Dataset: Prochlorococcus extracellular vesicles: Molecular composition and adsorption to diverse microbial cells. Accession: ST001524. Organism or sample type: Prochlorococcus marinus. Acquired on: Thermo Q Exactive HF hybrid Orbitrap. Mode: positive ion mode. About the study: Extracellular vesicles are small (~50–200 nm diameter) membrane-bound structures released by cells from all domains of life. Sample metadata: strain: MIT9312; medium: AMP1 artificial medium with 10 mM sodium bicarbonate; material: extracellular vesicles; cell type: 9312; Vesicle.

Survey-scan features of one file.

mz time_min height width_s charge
500.948 12.05 4.3e4 10 -
233.980 12.06 8.0e4 102 -
319.937 12.06 4.3e4 44 -
124.004 12.08 6.7e4 111 -
224.987 12.09 4.0e4 14 -
126.042 12.13 6.7e4 152 -
337.935 12.13 3.8e4 44 -
239.985 12.14 1.8e5 110 -
396.970 12.17 4.8e4 69 -
165.064 12.20 1.6e5 11 -
221.987 12.20 8.4e4 108 -
211.181 12.20 5.0e4 140 -
218.955 12.22 5.4e4 56 -
167.061 12.22 4.8e4 28 -
110.009 12.22 3.8e4 32 -
159.077 12.24 1.7e5 10 -
328.978 12.24 5.1e4 110 -
140.143 12.24 3.8e4 53 -
176.103 12.25 2.8e5 9 -
255.962 12.25 5.4e4 108 -
189.113 12.25 4.4e4 116 -
268.063 12.30 4.7e4 9 -
267.061 12.31 1.1e5 9 -
248.029 12.31 7.2e4 8 -
311.051 12.31 4.8e4 7 -
188.093 12.31 4.3e4 44 -
227.081 12.33 4.7e5 8 1
226.047 12.33 2.0e5 8 -
172.144 12.33 7.0e4 42 -
222.057 12.33 6.0e4 75 -
123.055 12.33 5.0e4 44 -
415.211 12.33 4.2e4 75 -
196.017 12.35 9.8e4 102 -
307.054 12.35 6.8e4 9 -
283.039 12.35 6.7e4 8 -
243.059 12.35 6.1e4 9 -
142.119 12.38 7.8e4 19 -
277.053 12.39 2.0e5 9 1
173.031 12.39 1.9e5 9 -
258.009 12.39 5.6e4 10 -
